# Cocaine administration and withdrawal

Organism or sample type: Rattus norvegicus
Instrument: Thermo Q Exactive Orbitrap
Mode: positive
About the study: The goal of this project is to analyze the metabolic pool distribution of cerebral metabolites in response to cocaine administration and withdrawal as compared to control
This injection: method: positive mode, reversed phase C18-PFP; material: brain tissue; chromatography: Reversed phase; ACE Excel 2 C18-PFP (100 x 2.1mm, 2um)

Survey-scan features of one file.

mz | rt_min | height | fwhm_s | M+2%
611.4 | 4.40 | 1.7e5 | 2 | -
496.1 | 4.45 | 1.8e5 | 2 | -
507.1 | 4.46 | 1.8e5 | 1 | 16
865.5 | 4.48 | 2.0e5 | 2 | -
242.0 | 4.48 | 2.3e6 | 2 | 6
225.2 | 4.48 | 1.0e6 | 2 | -
256.0 | 4.48 | 2.4e5 | 3 | -
798.0 | 4.48 | 2.1e5 | 2 | -
256.8 | 4.48 | 1.9e5 | 2 | -
871.2 | 4.49 | 2.0e5 | 2 | -
803.5 | 4.49 | 1.8e5 | 2 | 24
226.1 | 4.50 | 1.4e6 | 2 | -
209.2 | 4.50 | 4.4e5 | 2 | -
227.1 | 4.50 | 3.9e5 | 2 | -
210.2 | 4.50 | 1.6e5 | 2 | -
199.2 | 4.50 | 3.4e5 | 2 | -
540.1 | 4.50 | 1.7e5 | 2 | -
551.1 | 4.51 | 2.3e5 | 2 | -
562.1 | 4.53 | 2.7e5 | 2 | -
573.1 | 4.54 | 2.0e5 | 3 | -
330.9 | 4.54 | 1.6e5 | 2 | 19
584.2 | 4.55 | 2.2e5 | 2 | -
895.4 | 4.56 | 2.4e5 | 3 | -
889.6 | 4.57 | 1.7e5 | 3 | -
595.1 | 4.57 | 1.6e5 | 2 | -
408.3 | 4.57 | 2.2e5 | 2 | -
96.1 | 4.57 | 1.8e5 | 3 | -
606.1 | 4.57 | 1.6e5 | 2 | -
617.2 | 4.59 | 1.9e5 | 2 | -
208.0 | 4.61 | 1.9e5 | 2 | -
223.0 | 4.62 | 3.3e5 | 2 | -
532.6 | 4.62 | 1.5e5 | 2 | -
550.1 | 4.64 | 1.8e5 | 2 | -
576.7 | 4.66 | 2.5e5 | 2 | 22
567.8 | 4.66 | 2.4e5 | 2 | -
585.4 | 4.68 | 2.1e5 | 3 | -
594.2 | 4.69 | 2.1e5 | 2 | -
603.1 | 4.69 | 2.2e5 | 3 | -
256.0 | 4.70 | 8.5e5 | 2 | 7
611.8 | 4.70 | 1.8e5 | 2 | -
239.2 | 4.70 | 3.0e5 | 2 | -
612.4 | 4.70 | 2.4e5 | 4 | -
527.6 | 4.71 | 1.6e5 | 3 | -
629.4 | 4.72 | 2.5e5 | 2 | 21
158.2 | 4.72 | 7.3e5 | 2 | -
638.3 | 4.72 | 1.5e5 | 2 | -
542.1 | 4.73 | 1.9e5 | 4 | -
396.0 | 4.75 | 4.1e5 | 2 | 4
557.0 | 4.75 | 1.6e5 | 2 | -
571.7 | 4.75 | 1.5e5 | 2 | 23
279.1 | 4.77 | 3.0e5 | 2 | -
225.3 | 4.86 | 5.9e5 | 2 | -
186.2 | 4.88 | 1.9e5 | 3 | -
209.2 | 4.95 | 7.2e5 | 2 | -
179.2 | 4.96 | 9.6e5 | 2 | -
468.1 | 4.98 | 6.1e5 | 2 | 6
300.1 | 5.03 | 1.8e5 | 2 | -
165.0 | 5.04 | 1.5e5 | 32 | -
234.0 | 5.05 | 2.8e5 | 2 | -
330.1 | 5.05 | 2.7e5 | 2 | -
217.1 | 5.05 | 2.3e5 | 2 | -
289.0 | 5.06 | 1.2e6 | 2 | -
311.3 | 5.06 | 3.5e5 | 2 | -
306.2 | 5.07 | 6.6e6 | 2 | 2
288.4 | 5.07 | 1.7e5 | 2 | -
245.1 | 5.09 | 2.7e5 | 2 | -
262.0 | 5.09 | 5.3e5 | 2 | -
540.2 | 5.09 | 4.8e5 | 2 | -
246.1 | 5.12 | 7.1e5 | 2 | -
277.9 | 5.12 | 5.7e5 | 2 | -
229.2 | 5.12 | 3.7e5 | 2 | -
283.2 | 5.12 | 2.4e5 | 2 | -
260.1 | 5.13 | 2.3e5 | 2 | -
354.2 | 5.14 | 4.6e5 | 2 | 5
359.3 | 5.14 | 2.1e5 | 2 | -
324.4 | 5.14 | 2.8e6 | 2 | 3
323.5 | 5.14 | 4.9e5 | 1 | -
647.2 | 5.14 | 2.2e5 | 2 | 13
346.3 | 5.14 | 2.0e5 | 2 | -
332.1 | 5.17 | 4.8e5 | 2 | -
337.3 | 5.17 | 2.6e5 | 2 | -
235.2 | 5.17 | 2.6e5 | 2 | -
612.2 | 5.18 | 1.8e5 | 2 | -
102.2 | 5.19 | 4.9e5 | 45 | -
426.2 | 5.19 | 3.0e5 | 2 | -
87.1 | 5.19 | 5.3e5 | 28 | 5
284.0 | 5.22 | 2.4e5 | 2 | -
378.2 | 5.24 | 1.8e7 | 2 | 3
361.1 | 5.24 | 3.8e6 | 2 | 4
383.3 | 5.24 | 1.2e6 | 2 | 5
329.9 | 5.24 | 5.7e5 | 2 | -
313.0 | 5.24 | 2.5e5 | 2 | -
329.3 | 5.24 | 1.9e5 | 3 | -
96.3 | 5.24 | 1.6e5 | 2 | -
335.2 | 5.24 | 1.5e5 | 2 | -
279.1 | 5.25 | 4.4e5 | 2 | -
334.1 | 5.25 | 3.6e5 | 2 | -
339.3 | 5.25 | 1.6e5 | 2 | -
272.0 | 5.26 | 1.7e5 | 2 | -
206.2 | 5.32 | 1.7e5 | 2 | -
252.2 | 5.32 | 1.6e5 | 2 | -
304.0 | 5.34 | 2.8e5 | 2 | -
290.0 | 5.34 | 2.4e5 | 3 | -
432.5 | 5.36 | 3.4e5 | 4 | -
433.1 | 5.37 | 4.4e6 | 2 | 4
455.4 | 5.37 | 2.1e6 | 2 | 6
450.2 | 5.37 | 2.0e7 | 2 | 4
492.1 | 5.37 | 1.6e5 | 3 | -
494.4 | 5.41 | 1.6e5 | 2 | 20
520.4 | 5.45 | 2.3e5 | 2 | -
394.1 | 5.46 | 3.6e5 | 2 | -
478.3 | 5.46 | 2.1e5 | 2 | -
522.3 | 5.46 | 1.9e7 | 2 | 5
527.4 | 5.46 | 2.1e6 | 2 | 7
504.5 | 5.46 | 3.5e5 | 2 | -
564.1 | 5.46 | 1.8e5 | 2 | -
505.2 | 5.47 | 2.8e6 | 2 | 7
370.1 | 5.48 | 4.3e5 | 2 | -
375.4 | 5.48 | 1.5e5 | 2 | -
346.1 | 5.51 | 3.6e5 | 2 | -
480.2 | 5.51 | 2.3e5 | 2 | -
642.3 | 5.51 | 1.5e5 | 2 | 17
496.4 | 5.52 | 1.5e5 | 2 | -
396.1 | 5.54 | 9.0e5 | 2 | -
401.4 | 5.54 | 2.8e5 | 2 | -
594.3 | 5.55 | 1.1e7 | 2 | 7
599.6 | 5.55 | 1.5e6 | 2 | 6
577.1 | 5.55 | 1.2e6 | 2 | 9
480.3 | 5.55 | 4.4e5 | 2 | 9
320.2 | 5.55 | 2.9e5 | 2 | 8
502.4 | 5.55 | 1.7e5 | 2 | 19
544.4 | 5.55 | 1.5e5 | 2 | -
372.2 | 5.57 | 6.3e5 | 2 | -
377.4 | 5.57 | 1.9e5 | 2 | -
456.3 | 5.61 | 1.5e5 | 2 | 17
801.5 | 5.63 | 5.3e5 | 4 | 17
823.6 | 5.64 | 6.2e5 | 2 | 13
666.4 | 5.64 | 7.0e6 | 2 | 9
671.6 | 5.64 | 1.5e6 | 2 | 11
649.2 | 5.64 | 5.7e5 | 2 | 10
348.1 | 5.66 | 3.4e5 | 2 | 9
322.2 | 5.66 | 1.7e5 | 3 | -
374.1 | 5.69 | 1.6e6 | 2 | 5
379.4 | 5.69 | 4.1e5 | 2 | -
735.9 | 5.69 | 1.5e5 | 2 | -
357.2 | 5.69 | 1.5e5 | 2 | -
348.2 | 5.70 | 1.9e5 | 2 | -
380.7 | 5.73 | 1.9e5 | 2 | -
738.4 | 5.74 | 2.1e6 | 2 | 11
378.3 | 5.74 | 5.0e5 | 2 | -
743.7 | 5.74 | 2.0e5 | 2 | 14
300.2 | 5.77 | 1.6e5 | 2 | -
608.4 | 5.81 | 2.2e5 | 14 | -
610.2 | 5.81 | 1.7e5 | 6 | -
160.9 | 5.83 | 1.8e5 | 24 | -
810.4 | 5.84 | 6.1e5 | 2 | 13
414.4 | 5.84 | 5.3e5 | 2 | -
391.1 | 5.86 | 4.0e5 | 2 | -
413.4 | 5.86 | 1.9e5 | 2 | -
376.1 | 5.88 | 1.6e6 | 2 | -
738.7 | 5.88 | 6.4e5 | 2 | 10
388.1 | 5.88 | 3.8e5 | 2 | -
381.4 | 5.88 | 3.0e5 | 3 | -
359.2 | 5.88 | 1.9e5 | 2 | -
102.2 | 5.89 | 4.6e5 | 6 | -
96.9 | 5.89 | 2.0e5 | 2 | -
417.4 | 5.94 | 4.7e5 | 3 | 8
806.2 | 5.95 | 2.2e7 | 3 | -
411.7 | 5.95 | 9.7e5 | 3 | -
808.9 | 5.95 | 4.0e5 | 3 | -
454.0 | 5.95 | 3.1e5 | 4 | 11
410.6 | 5.95 | 2.4e5 | 2 | -
409.8 | 5.95 | 1.8e5 | 3 | -
395.2 | 5.96 | 1.6e7 | 2 | 4
811.0 | 5.96 | 1.1e7 | 2 | 13
810.0 | 5.96 | 1.6e6 | 2 | -
265.0 | 5.96 | 3.8e5 | 2 | -
153.2 | 5.96 | 3.6e5 | 3 | -
619.6 | 5.96 | 3.4e5 | 1 | -
185.1 | 5.96 | 3.4e5 | 3 | -
819.8 | 5.96 | 2.5e5 | 2 | -
802.0 | 5.96 | 2.1e5 | 3 | -
826.5 | 5.96 | 2.0e5 | 2 | 21
817.9 | 5.96 | 1.8e5 | 2 | -
621.7 | 5.96 | 1.8e5 | 3 | -
603.6 | 5.96 | 1.6e5 | 2 | -
805.2 | 5.97 | 1.9e7 | 3 | -
623.5 | 5.97 | 2.7e6 | 2 | -
624.5 | 5.97 | 2.3e6 | 2 | 15
896.8 | 5.97 | 2.6e5 | 2 | -
899.1 | 5.97 | 1.5e5 | 3 | -
503.2 | 5.97 | 2.8e5 | 2 | -
174.9 | 5.99 | 4.7e5 | 3 | -
330.8 | 5.99 | 3.1e5 | 3 | -
332.8 | 5.99 | 1.7e5 | 2 | -
172.9 | 6.00 | 7.8e5 | 3 | -
204.7 | 6.00 | 5.7e5 | 3 | -
206.7 | 6.00 | 3.7e5 | 3 | -
328.7 | 6.00 | 3.2e5 | 3 | -
177.0 | 6.00 | 3.1e5 | 3 | -
